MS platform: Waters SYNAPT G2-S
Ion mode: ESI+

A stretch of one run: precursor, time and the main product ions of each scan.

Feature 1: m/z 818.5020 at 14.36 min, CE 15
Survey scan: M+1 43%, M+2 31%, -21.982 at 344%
184.0733:888|635.4366:121|637.4427:116|637.4774:260|759.4319:661|759.4851:123|760.4393:264|761.4348:192|761.4659:135|818.5031:999

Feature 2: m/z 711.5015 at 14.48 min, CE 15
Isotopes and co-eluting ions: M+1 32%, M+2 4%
102.0682:232|133.0867:999|155.0984:281|177.1125:438|184.0734:331|239.0067:170|439.3383:142|702.9865:394|703.4901:208|711.5061:668

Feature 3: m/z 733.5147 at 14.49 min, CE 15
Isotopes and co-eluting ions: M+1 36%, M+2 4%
125.0004:117|177.1098:38|178.9997:66|184.0730:999|185.0753:92|286.9854:43|485.1913:65|485.2050:45|665.2625:49|733.5060:80

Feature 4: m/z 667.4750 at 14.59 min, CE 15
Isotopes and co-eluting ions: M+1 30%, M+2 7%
283.0176:225|283.2642:209|286.9872:488|286.9925:346|397.2917:179|485.1986:232|486.2082:999|487.2045:346|523.4705:226|601.2478:174

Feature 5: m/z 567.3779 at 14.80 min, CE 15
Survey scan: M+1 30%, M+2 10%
184.0713:17|205.1029:15|385.2789:13|437.3178:48|438.3273:10|439.3238:12|477.1652:13|493.2909:10|549.3658:28|567.3761:999

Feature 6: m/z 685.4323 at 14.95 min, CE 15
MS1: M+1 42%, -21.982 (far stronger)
685.4321:999

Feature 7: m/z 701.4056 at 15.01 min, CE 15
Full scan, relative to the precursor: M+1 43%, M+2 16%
184.0734:37|327.0788:7|383.1387:8|439.1971:9|495.2574:13|495.2708:15|551.3306:22|607.3931:14|663.4484:14|701.4062:999

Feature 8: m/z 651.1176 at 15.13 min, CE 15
102.0678:165|117.0912:329|124.0803:97|124.0846:102|133.0863:999|134.0915:94|155.0948:116|177.1129:628|341.3049:85|513.3655:86

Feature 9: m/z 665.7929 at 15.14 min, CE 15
328.0805:380|383.1398:306|440.2057:643|485.2010:308|495.2650:325|496.2677:999|497.2696:554|552.3278:483|553.3317:366|608.3890:285

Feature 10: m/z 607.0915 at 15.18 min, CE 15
133.0867:355|177.1122:233|327.0761:521|328.0819:184|383.1392:553|439.2023:506|440.2024:176|495.2628:999|496.2661:277|551.3260:206

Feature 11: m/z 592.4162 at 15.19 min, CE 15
102.0685:160|117.0926:96|124.0810:139|133.0856:741|146.0942:101|177.1127:256|309.3272:206|310.3102:999|311.3128:186|327.3335:92

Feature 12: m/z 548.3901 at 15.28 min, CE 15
104.1092:222|124.9997:193|133.0864:83|184.0737:999|327.0744:215|327.0835:216|383.1391:270|439.2065:117|495.2607:230|495.2709:111

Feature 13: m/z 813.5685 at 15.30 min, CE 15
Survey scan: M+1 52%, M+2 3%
124.9999:97|184.0734:999|185.0761:75|629.4796:63|631.4676:257|631.4877:130|632.4706:129|755.4517:118|755.4698:126|756.4619:75

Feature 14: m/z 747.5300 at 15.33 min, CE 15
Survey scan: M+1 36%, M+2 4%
117.0931:60|124.9999:111|133.0857:235|177.1143:67|184.0730:999|185.0770:69|739.0255:44|739.5084:41|740.0164:52|747.5269:240

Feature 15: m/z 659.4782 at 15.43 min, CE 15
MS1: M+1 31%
133.0856:111|302.9627:154|327.0764:232|383.1377:400|439.2010:640|481.2090:209|495.2631:999|551.3261:344|607.3750:116|607.3909:192

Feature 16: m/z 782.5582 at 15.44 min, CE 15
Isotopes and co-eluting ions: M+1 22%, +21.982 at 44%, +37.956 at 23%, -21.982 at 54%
125.0001:73|184.0734:999|185.0768:144|186.0778:33|782.5585:125

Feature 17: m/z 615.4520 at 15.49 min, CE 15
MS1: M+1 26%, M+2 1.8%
268.9797:35|286.9898:515|287.9919:35|437.2018:999|438.2063:168|439.2098:32

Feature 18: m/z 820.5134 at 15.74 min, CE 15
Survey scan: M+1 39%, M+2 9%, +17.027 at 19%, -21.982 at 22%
184.0722:999|637.4755:252|752.5240:302|760.4312:654|760.4495:310|761.4396:833|761.4672:203|762.4420:322|762.4545:171|820.5021:782

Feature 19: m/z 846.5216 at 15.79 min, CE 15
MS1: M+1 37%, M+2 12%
595.4677:602|596.4631:201|719.4584:494|778.5148:229|778.5287:588|778.5442:557|779.5309:999|780.5349:233|786.4470:322|787.4631:167

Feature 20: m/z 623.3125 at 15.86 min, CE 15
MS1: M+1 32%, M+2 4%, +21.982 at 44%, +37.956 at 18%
261.1269:406|265.0073:160|283.0179:610|341.3069:380|381.2932:119|443.2495:439|525.3682:227|526.3729:133|527.3841:208|623.3117:999

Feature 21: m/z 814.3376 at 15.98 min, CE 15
110.0702:795|120.0797:915|120.0826:553|129.1027:999|136.0753:746|159.0907:574|183.1120:366|802.6591:350|805.6082:657|805.9626:467

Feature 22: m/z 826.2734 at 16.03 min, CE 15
110.0724:733|120.0811:850|129.1019:836|136.0756:972|697.9787:524|747.3871:435|779.7489:368|780.8974:378|808.5912:999|818.6320:475

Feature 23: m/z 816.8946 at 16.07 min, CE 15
110.0709:730|120.0797:545|129.1040:999|651.2907:434|748.6100:398|775.4013:559|783.3801:390|787.1978:450|806.7815:546|813.9667:479

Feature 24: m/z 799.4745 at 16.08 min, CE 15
110.0720:999|120.0798:408|129.1042:411|130.0500:416|136.0753:376|186.1226:516|498.2397:329|729.1628:691|771.5845:510|793.8064:463

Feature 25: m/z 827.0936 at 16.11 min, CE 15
110.0717:787|120.0817:999|129.1033:878|136.0755:813|360.1068:869|761.1196:863|807.9374:686|812.6559:667|821.0411:878|825.0540:673

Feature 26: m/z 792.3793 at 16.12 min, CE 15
110.0712:521|129.1034:716|136.0761:351|393.1275:999|701.7672:235|724.8179:258|741.9039:321|753.6173:265|771.4307:248|789.5075:286

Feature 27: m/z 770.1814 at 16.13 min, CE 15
110.0712:993|129.1007:999|130.0500:617|226.0708:939|657.1263:604|709.4362:681|720.0334:799|732.2380:531|745.0125:545|759.1901:631

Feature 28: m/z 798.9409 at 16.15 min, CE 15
110.0720:954|129.1037:999|130.0524:448|574.7848:645|594.2715:428|603.6926:481|628.8229:423|708.7439:465|747.8567:428|774.6958:473

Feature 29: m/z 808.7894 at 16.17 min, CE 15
110.0714:599|184.0757:284|718.0563:271|760.7379:273|769.4260:307|784.7648:592|785.5183:535|794.0177:303|804.7094:432|806.4915:999

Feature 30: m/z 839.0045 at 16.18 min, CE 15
129.1041:866|714.8461:605|728.6032:667|756.0895:513|767.3870:530|780.1090:535|822.4258:999|822.5811:840|832.6422:568|832.8178:804

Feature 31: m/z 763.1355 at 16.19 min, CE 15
129.1026:999|487.7994:581|492.2009:550|637.7966:520|681.7236:551|697.9395:715|705.6400:563|720.4679:696|733.7883:563|741.5403:520

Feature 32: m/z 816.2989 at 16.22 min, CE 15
103.0567:768|525.6833:999|577.8420:610|587.7762:852|611.1835:568|680.3822:652|693.2186:589|746.3941:568|754.3797:652|807.3957:620

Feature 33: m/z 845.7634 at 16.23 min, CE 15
199.1130:505|433.2160:526|497.7556:620|689.4778:925|693.6622:715|712.6763:505|762.9639:589|780.3880:599|780.5470:664|802.3806:999

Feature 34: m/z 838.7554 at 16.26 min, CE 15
499.5837:782|650.5267:782|716.7227:999|736.7668:741|765.8946:866|773.5136:907|780.8644:833|821.4044:982|832.1627:907|833.9069:833

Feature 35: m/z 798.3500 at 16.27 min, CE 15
129.1034:843|169.8934:673|253.1138:651|339.0883:999|460.2221:797|502.1577:718|666.3133:853|671.0154:864|751.6112:707|782.1191:707

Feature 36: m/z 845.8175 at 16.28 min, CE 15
129.1011:568|341.3053:749|635.0858:715|668.7993:999|702.9256:681|707.8770:534|779.0882:647|832.4720:829|838.0790:522|840.0900:522

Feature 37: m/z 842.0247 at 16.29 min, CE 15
342.1590:764|369.2254:639|528.2679:639|553.7832:959|616.4415:999|656.9477:746|670.3384:661|780.0248:613|833.9171:666|836.4387:599

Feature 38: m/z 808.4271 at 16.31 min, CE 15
352.1271:482|502.2300:430|589.8100:651|621.8051:424|723.4769:581|725.2689:999|746.3590:732|754.4717:529|757.9082:412|763.8094:587

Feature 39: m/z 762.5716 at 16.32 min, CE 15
177.9501:613|279.7891:613|290.8419:786|320.6736:653|353.0330:599|544.3016:613|603.6585:613|610.3088:853|661.5819:733|720.0345:999

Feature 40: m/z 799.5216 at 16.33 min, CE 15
171.1120:808|269.9496:691|497.5777:984|511.5714:735|634.6490:852|694.3528:646|714.9062:955|759.3758:808|778.8641:999|792.5728:999

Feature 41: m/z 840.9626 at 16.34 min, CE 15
217.1085:461|246.0818:450|399.8278:439|431.1753:428|449.6821:582|504.6913:428|513.3079:736|550.3135:483|694.6141:505|712.5831:999

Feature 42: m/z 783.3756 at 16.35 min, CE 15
136.0640:643|184.0710:538|226.0777:604|395.1992:406|396.0836:527|439.1066:878|481.9074:461|704.6185:999|721.6980:417|754.7632:900

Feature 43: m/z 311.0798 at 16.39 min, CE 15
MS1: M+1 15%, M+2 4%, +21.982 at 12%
187.8315:124|205.8633:124|209.8734:999|209.8806:214|210.8694:364|210.8765:386|211.8702:407|228.8865:234|250.9050:192|251.8942:182

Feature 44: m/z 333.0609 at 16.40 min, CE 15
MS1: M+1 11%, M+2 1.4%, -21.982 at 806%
132.9037:629|143.8822:478|187.8310:541|189.8481:999|200.8407:478|205.8421:589|234.8284:473|249.8291:519|271.8295:427|277.8285:435

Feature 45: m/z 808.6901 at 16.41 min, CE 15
373.1918:491|450.4263:852|491.2443:491|555.7840:491|618.6758:606|654.7407:753|666.5288:999|755.7861:540|761.3950:852|780.4039:966

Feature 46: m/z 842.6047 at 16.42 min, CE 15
351.4192:904|429.3941:539|720.6452:698|742.0285:619|744.8948:539|776.9324:507|781.5301:587|791.6270:999|826.9966:650|840.3792:523

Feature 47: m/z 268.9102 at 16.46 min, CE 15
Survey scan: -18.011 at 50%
112.9003:740|127.8639:465|128.8928:999|140.8728:396|156.8869:616|181.9241:413|194.9000:500|210.8738:490|222.9194:413|264.7888:620

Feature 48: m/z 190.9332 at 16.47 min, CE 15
107.0502:527|146.9175:685|152.9038:999|152.9118:696

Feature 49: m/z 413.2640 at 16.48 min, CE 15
204.8346:528|210.0282:367|233.8581:349|260.7707:319|265.8125:999|301.1423:485|335.7560:520|355.7973:376|357.8023:514|413.2650:686

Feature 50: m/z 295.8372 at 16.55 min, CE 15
116.9336:263|122.0869:283|140.8753:240|171.8562:999|171.8615:650|173.8693:449|189.8680:447|192.8704:255|209.8755:340|214.8525:257

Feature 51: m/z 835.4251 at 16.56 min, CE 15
220.9791:492|432.0662:565|532.7784:507|620.3963:594|633.3174:753|645.4420:463|696.7343:594|731.0739:550|748.9270:666|806.0181:999

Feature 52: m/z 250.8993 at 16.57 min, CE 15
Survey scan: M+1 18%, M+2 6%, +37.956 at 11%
129.8620:844|132.9082:531|149.9089:999|150.9160:723|151.9152:772|152.8608:796|167.9165:386|169.1035:362|186.9112:989|214.0735:531

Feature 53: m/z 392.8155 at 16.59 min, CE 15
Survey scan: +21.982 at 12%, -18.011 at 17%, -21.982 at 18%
128.8942:565|156.8901:999|184.0869:509|215.9271:396|234.9636:481|244.7951:613|246.8390:820|260.7944:932|260.8495:396|294.7942:547

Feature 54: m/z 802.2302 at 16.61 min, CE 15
384.7638:437|544.2704:437|596.5444:546|602.5749:468|672.6354:453|693.2134:437|723.2350:453|742.9910:453|758.6086:999|783.1848:624

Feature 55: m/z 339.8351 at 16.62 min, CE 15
134.9443:398|162.8741:344|178.9078:526|191.8482:559|195.8232:999|227.8447:354|275.8550:569|280.8355:591|300.7898:376|304.2788:440

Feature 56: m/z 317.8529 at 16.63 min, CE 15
154.9102:702|170.8717:621|183.9227:837|185.9313:675|210.8984:729|230.8865:756|236.8421:891|238.8401:648|250.8428:999|301.9008:648

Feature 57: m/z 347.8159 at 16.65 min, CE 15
136.0602:336|156.8907:96|204.8337:999|205.8322:107|222.8386:56|248.8184:81|249.8347:71|266.8365:88|271.8437:44|314.8962:54

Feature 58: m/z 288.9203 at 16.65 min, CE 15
128.8727:744|128.8981:808|144.8675:712|150.9160:659|158.9293:719|172.8668:999|174.8777:808|176.8776:701|229.8751:999|271.1262:701

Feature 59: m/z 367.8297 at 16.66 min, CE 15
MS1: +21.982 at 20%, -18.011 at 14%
127.9960:890|187.8306:999|204.8363:672|249.3141:981|256.8489:654|266.8333:926|275.1573:726|289.8465:836|309.2743:763|352.8373:781

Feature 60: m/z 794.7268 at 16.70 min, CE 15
139.0946:999|184.0741:447|303.8578:820|368.8293:611|406.8030:537|414.8821:462|496.8154:552|497.7477:760|660.0385:462|679.6083:626

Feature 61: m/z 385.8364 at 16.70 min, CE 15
181.1012:679|198.9324:679|202.8857:619|217.8002:639|224.8972:639|279.8367:999|281.8025:999|283.3094:879|286.7902:954|328.2023:819

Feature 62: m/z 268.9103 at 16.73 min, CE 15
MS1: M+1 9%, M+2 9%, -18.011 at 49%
113.8733:571|122.9481:571|132.9007:422|177.0220:547|189.1046:380|189.8728:452|192.8670:619|209.8754:523|210.8785:784|240.9321:999

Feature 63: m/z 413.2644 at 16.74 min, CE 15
204.8303:369|222.8445:359|249.8091:553|249.8378:359|260.7733:599|265.8068:640|302.8027:437|350.7602:388|355.8043:999|373.8197:398

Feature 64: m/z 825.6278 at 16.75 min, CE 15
205.1206:442|430.4096:457|515.0761:528|602.3281:571|643.6553:442|644.4597:999|679.0900:699|761.7391:514|770.4561:428|772.5203:457

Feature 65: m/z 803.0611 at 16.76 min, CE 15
110.0725:659|130.0465:610|234.1661:762|255.8424:728|354.9531:610|689.0363:796|693.5897:999|695.2229:626|709.5822:813|737.6465:593

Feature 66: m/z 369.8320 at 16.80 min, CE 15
136.0589:592|190.8941:575|193.8378:537|231.8526:611|247.9392:796|248.8269:544|264.7951:555|275.7893:999|311.8375:574|346.8481:740

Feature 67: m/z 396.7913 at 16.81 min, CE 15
232.7932:651|245.7992:954|249.8027:620|249.8226:696|260.7853:924|260.7919:908|276.8712:818|311.8405:605|321.8468:681|333.7425:999

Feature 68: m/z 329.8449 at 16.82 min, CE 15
140.9196:222|182.9739:205|189.8325:143|200.8036:174|211.0502:195|232.8310:174|239.8462:126|249.8309:999|249.8407:135|250.8347:140

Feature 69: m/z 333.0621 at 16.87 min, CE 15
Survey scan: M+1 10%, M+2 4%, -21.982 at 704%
136.0655:533|151.9002:583|186.9199:616|191.8265:999|218.8376:619|246.8054:616|258.8912:566|286.9381:733|298.8458:500|299.8365:599

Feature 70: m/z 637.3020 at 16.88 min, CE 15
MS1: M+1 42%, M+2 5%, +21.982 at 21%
192.9063:940|197.0937:607|414.7351:588|449.7106:685|492.7089:999|496.1020:568|551.7560:823|589.6263:627|604.6525:568|617.2894:920

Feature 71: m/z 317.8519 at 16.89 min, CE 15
118.9201:405|191.0770:380|208.1099:422|214.8717:366|215.8219:310|220.8785:310|228.8451:703|253.8953:352|253.9479:999|270.7855:338

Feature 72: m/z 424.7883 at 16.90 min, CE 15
249.8095:299|249.8323:263|254.8405:163|264.7977:999|272.8311:207|282.8067:247|295.8308:207|298.8063:839|325.8003:186|326.8014:458

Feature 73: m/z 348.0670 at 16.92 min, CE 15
106.1392:132|111.8920:82|136.0608:139|181.0241:106|204.8347:999|205.8330:75|222.8459:241|248.8302:74|266.8230:73|266.8342:242

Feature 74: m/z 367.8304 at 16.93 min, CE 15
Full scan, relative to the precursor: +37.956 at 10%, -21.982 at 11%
158.9802:363|187.8285:376|203.8620:584|205.8351:791|225.8392:415|250.8295:375|259.0101:376|309.7991:376|322.1588:999|330.8464:623

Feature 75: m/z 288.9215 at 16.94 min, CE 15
118.9321:395|128.8727:468|145.0980:999|148.0611:615|158.8957:558|172.8640:488|174.8761:732|194.8753:779|232.8317:627|250.8436:639

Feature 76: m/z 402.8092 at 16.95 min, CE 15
212.8485:652|223.1972:652|231.1198:999|251.8000:693|267.8032:999|270.8821:734|271.8351:897|292.9779:734|307.7751:734|359.8192:795

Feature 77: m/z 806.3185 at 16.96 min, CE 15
492.2191:415|538.6920:363|607.6984:441|609.6296:324|646.3549:467|665.5952:480|706.3426:999|723.6182:376|744.9131:337|801.9650:402

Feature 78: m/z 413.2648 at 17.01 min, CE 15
190.9264:445|195.0312:415|204.8343:999|265.8036:979|266.8094:583|277.1550:415|305.7658:475|338.4019:465|338.7622:910|366.7539:692

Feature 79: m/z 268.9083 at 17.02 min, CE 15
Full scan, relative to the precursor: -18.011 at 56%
156.9216:810|162.9137:513|189.8649:513|192.8690:918|197.1183:999|209.8650:547|209.9157:538|210.8788:675|210.8873:486|244.9257:729

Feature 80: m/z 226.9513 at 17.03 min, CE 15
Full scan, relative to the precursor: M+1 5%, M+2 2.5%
146.1813:378|149.9079:999|150.9173:432

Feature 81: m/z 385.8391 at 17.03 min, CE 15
136.0566:500|204.0746:597|249.8337:585|256.8524:523|277.8276:535|283.8053:779|299.6730:414|300.7909:999|351.8305:755|353.8997:999

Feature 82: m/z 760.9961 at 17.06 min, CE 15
514.9261:687|538.6050:749|543.6762:562|553.9313:728|586.6559:603|640.1663:645|653.6969:645|664.6516:603|665.5628:999|694.6061:562

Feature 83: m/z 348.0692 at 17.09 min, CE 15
136.0619:311|204.8336:999|205.8345:117|212.8262:52|218.8235:51|222.8398:97|249.8336:70|251.8275:58|266.8321:135|270.8574:45

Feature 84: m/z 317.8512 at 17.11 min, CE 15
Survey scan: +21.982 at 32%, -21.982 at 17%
153.0255:494|167.8649:560|170.8719:478|172.9416:659|206.9844:609|236.2461:642|257.0567:478|257.8410:560|260.8303:999|286.7911:626

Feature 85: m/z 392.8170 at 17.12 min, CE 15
182.9876:828|196.8958:779|242.7954:731|258.8328:926|286.7926:731|288.9733:853|306.8301:828|328.8952:755|333.7771:755|355.8347:999

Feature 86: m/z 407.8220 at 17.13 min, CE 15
232.8188:479|244.7985:458|261.7744:526|261.7837:379|264.7953:564|280.8246:468|293.8286:406|298.8070:999|326.7945:608|389.7894:489

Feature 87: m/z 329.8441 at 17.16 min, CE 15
124.1106:879|151.0797:839|157.0103:699|175.8298:639|216.8441:999|247.8378:679|249.8302:779|249.8388:979|264.7096:699|272.8517:819

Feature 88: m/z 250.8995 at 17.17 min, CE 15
117.5845:999|165.9062:868|184.8735:771

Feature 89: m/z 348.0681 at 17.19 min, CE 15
132.9012:95|136.0622:563|146.9272:67|204.8332:999|212.8634:75|222.8462:125|240.8572:102|255.0606:63|257.8130:65|266.8329:94

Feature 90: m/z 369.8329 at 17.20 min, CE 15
124.0876:999|145.8659:918|213.8551:693|239.0623:795|244.7963:714|248.8293:754|251.8331:632|282.8156:612|295.8016:836|358.1494:612

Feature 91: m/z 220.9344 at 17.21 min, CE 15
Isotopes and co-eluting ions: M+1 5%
113.9093:227|132.9045:200|158.5713:999|160.9077:214

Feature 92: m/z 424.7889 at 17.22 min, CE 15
189.8493:457|212.8561:574|251.8148:620|264.7959:999|264.8045:860|272.8458:480|321.8235:726|333.8152:550|351.3560:562|357.8332:480

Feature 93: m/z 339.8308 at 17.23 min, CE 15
137.9662:543|189.8682:578|191.8681:632|206.8302:529|233.8385:999|234.9087:470|248.8116:485|252.8306:500|263.1081:485|263.8329:470

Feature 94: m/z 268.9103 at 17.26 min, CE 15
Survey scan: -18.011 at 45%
121.9543:510|127.8858:701|132.9057:999|162.9160:551|171.8648:680|178.9034:614|181.8593:617|189.8703:765|192.8738:595|198.9319:510

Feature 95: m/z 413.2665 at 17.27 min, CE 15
144.9301:457|155.9073:509|224.1471:509|260.7723:431|265.8043:999|290.2192:483|292.1959:861|364.1987:470|366.7496:444|413.2723:692

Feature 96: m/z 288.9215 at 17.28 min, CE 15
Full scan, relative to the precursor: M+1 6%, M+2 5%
111.8957:513|162.9997:918|170.8846:594|172.8627:675|192.8718:675|194.8687:513|209.8745:567|230.8804:540|248.8915:594|255.8563:999

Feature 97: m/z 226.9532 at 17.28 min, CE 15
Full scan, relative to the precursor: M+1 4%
128.9075:823|132.9083:703|135.8688:583|139.9016:999|148.9074:791

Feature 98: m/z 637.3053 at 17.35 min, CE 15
250.1683:524|287.8532:475|441.7855:508|483.0743:999|485.7498:508|526.7175:655|532.6672:491|588.2821:573|590.6594:491|611.7048:704

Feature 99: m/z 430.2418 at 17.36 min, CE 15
132.0630:893|137.0597:808|252.8267:765|255.8195:808|269.0690:808|273.8570:701|282.8065:999|303.9223:744|333.8046:786|353.7806:914

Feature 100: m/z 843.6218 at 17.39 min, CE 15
136.0720:775|270.7536:740|424.3416:964|497.6727:740|595.6490:655|650.0026:879|660.0548:672|707.6967:999|753.5624:758|780.3996:896
